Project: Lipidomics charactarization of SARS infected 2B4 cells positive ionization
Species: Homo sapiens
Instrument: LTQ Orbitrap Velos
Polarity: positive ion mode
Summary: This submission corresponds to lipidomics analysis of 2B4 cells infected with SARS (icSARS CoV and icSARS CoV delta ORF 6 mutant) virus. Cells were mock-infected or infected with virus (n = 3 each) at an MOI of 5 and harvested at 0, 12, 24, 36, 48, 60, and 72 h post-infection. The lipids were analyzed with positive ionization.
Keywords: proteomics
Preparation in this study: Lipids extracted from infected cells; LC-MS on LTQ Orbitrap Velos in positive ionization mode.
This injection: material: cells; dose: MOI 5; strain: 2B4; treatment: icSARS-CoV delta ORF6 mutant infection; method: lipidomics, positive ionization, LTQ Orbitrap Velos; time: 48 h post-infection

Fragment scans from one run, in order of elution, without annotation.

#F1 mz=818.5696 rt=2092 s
184.0387;43 / 522.2986;4 / 523.3886;5 / 524.3842;2 / 547.5212;2 / 619.6571;3 / 632.6371;2 / 633.6307;100 / 759.4901;13 / 800.6453;2

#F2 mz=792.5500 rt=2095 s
184.0229;88 / 184.9149;4 / 521.5789;2 / 605.6248;13 / 606.6131;21 / 607.6150;100 / 608.8778;2 / 651.6789;6 / 773.7725;1 / 774.5652;6

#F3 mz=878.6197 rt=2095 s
536.5080;26 / 577.6113;5 / 579.5824;6 / 693.6021;4 / 695.5146;20 / 742.6929;8 / 819.5135;86 / 820.5846;4 / 860.6418;100 / 861.7094;4

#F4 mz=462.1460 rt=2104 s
95.0858;27 / 123.1204;20 / 149.0454;43 / 155.0249;23 / 165.9922;21 / 198.8562;22 / 341.0159;51 / 359.0281;100 / 398.4731;25 / 459.2863;20

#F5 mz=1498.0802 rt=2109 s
692.5538;4 / 718.5891;79 / 732.5474;11 / 780.6003;100 / 781.5055;2 / 794.5947;11 / 806.6061;3 / 901.6615;3 / 963.7500;6 / 1439.1083;4

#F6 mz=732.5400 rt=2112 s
184.0158;100 / 185.0114;26 / 186.0269;10 / 578.6442;2 / 714.6186;3 / 715.6511;1

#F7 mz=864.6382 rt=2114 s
184.0732;100 / 266.2855;11 / 284.2946;22 / 323.7906;6 / 323.8005;6 / 506.6709;7 / 522.5230;97 / 642.8974;6 / 734.6240;7 / 753.8061;7

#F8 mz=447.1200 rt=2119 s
91.0576;14 / 149.0447;43 / 151.0410;17 / 167.0558;14 / 326.9836;15 / 343.0154;52 / 359.0280;23 / 361.0257;100 / 409.3068;61 / 410.3102;53

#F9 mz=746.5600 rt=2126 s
184.0030;100 / 184.9936;26 / 185.9798;10 / 359.2152;3 / 362.2205;3 / 386.2174;5 / 388.2552;13 / 408.2647;3 / 622.5231;3 / 728.4324;6

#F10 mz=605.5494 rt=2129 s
135.0236;6 / 247.1859;18 / 249.1771;8 / 265.1855;84 / 267.1988;31 / 321.2394;15 / 341.2523;7 / 531.5881;14 / 549.3102;29 / 605.5558;100

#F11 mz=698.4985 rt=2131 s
311.2663;2 / 312.2383;2 / 425.4087;3 / 518.4906;16 / 536.5347;7 / 551.5769;2 / 639.4648;4 / 642.3657;2 / 680.6901;10 / 681.4996;100

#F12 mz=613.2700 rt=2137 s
239.1958;44 / 269.2060;2 / 283.2755;3 / 327.2848;8 / 339.9676;19 / 501.3263;5 / 556.5175;3 / 557.4071;44 / 594.8651;6 / 596.1857;100

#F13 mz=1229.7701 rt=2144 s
366.2339;12 / 522.6367;24 / 540.5571;100 / 702.5735;10 / 749.5615;14 / 864.5955;37 / 1026.7996;75 / 1067.9155;13 / 1211.9862;36 / 1213.0840;9

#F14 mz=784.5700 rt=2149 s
184.0118;100 / 185.0014;23 / 186.0038;9 / 207.9073;2 / 599.5029;4 / 606.5856;2 / 643.5557;12 / 697.4644;2 / 725.5782;5 / 766.5799;6

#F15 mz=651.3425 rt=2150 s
184.0341;5 / 193.1046;4 / 277.2912;10 / 295.2845;90 / 322.0265;43 / 539.3787;8 / 595.3962;89 / 596.0018;5 / 632.8651;4 / 634.2762;100

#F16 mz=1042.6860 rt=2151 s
538.6086;20 / 556.5688;100 / 718.6071;20 / 879.6780;2 / 880.7056;24 / 957.6641;2 / 1007.6355;2 / 1024.2030;3 / 1024.8807;9 / 1025.9799;1

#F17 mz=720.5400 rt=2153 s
184.0064;100 / 185.0090;30 / 186.0085;12 / 238.2118;3 / 336.2033;78 / 362.2411;6 / 364.2428;6 / 385.2463;38 / 579.5704;3 / 702.5419;18

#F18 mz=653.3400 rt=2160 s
295.2324;59 / 296.2558;23 / 297.2968;29 / 321.9662;13 / 323.9739;25 / 596.4465;16 / 597.4227;27 / 634.6894;15 / 635.7099;34 / 636.3434;100

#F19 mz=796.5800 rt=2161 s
183.9926;100 / 184.9851;24 / 185.9842;7 / 392.2723;4 / 523.4593;7 / 537.5035;3 / 551.5298;4 / 655.5409;16 / 737.4859;5 / 778.6071;11

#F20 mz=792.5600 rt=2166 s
184.0018;21 / 521.4709;4 / 605.5908;13 / 606.5854;19 / 607.5807;100 / 608.3193;4 / 623.5483;4 / 651.5684;15 / 733.5608;3 / 774.6249;9

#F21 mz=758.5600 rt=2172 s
184.0062;100 / 184.9998;25 / 186.0324;10 / 575.6191;2 / 604.4767;2 / 617.6050;2 / 634.5645;2 / 699.5479;10 / 740.7601;2

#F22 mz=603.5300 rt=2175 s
247.1913;17 / 263.1840;16 / 265.2119;100 / 319.2502;21 / 321.2846;17 / 341.3024;68 / 529.5287;20 / 547.3985;17 / 585.4154;19 / 586.3620;15

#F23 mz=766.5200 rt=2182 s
184.0240;14 / 185.0160;1 / 583.5081;6 / 623.5372;9 / 624.5596;12 / 625.5467;100 / 707.4877;30

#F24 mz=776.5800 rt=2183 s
184.0262;21 / 392.2977;1 / 506.4401;1 / 577.5506;3 / 591.6056;47 / 635.5633;100 / 758.6090;3

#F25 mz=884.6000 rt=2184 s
104.8528;4 / 132.0792;5 / 184.0728;21 / 250.0452;5 / 251.2358;5 / 544.4106;5 / 665.9616;5 / 784.8986;5 / 884.6076;100

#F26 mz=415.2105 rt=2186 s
119.0613;100 / 126.9881;7 / 133.0126;6 / 247.0680;3 / 277.0484;6 / 279.0711;3 / 295.0615;25 / 359.2034;4 / 396.4838;4 / 397.3233;11

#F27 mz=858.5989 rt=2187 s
184.0232;100 / 283.0169;16 / 534.6030;6 / 577.6044;7 / 599.6122;6 / 659.5903;8 / 673.6284;45 / 771.5140;12 / 799.6462;14 / 840.8233;9

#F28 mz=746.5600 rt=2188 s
184.0010;100 / 185.0024;28 / 186.0124;10 / 359.2285;6 / 362.2300;74 / 385.2511;30 / 386.2041;3 / 388.2485;23 / 605.4952;6 / 728.5167;18

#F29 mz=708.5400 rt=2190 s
124.9998;3 / 184.0733;100 / 185.0770;25 / 186.0777;13 / 708.5406;1

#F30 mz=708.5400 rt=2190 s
184.0064;100 / 185.0222;34 / 186.0341;14 / 350.2330;33 / 359.2440;13 / 584.4872;2 / 596.4263;2 / 651.5753;1 / 652.4642;13 / 690.5096;6
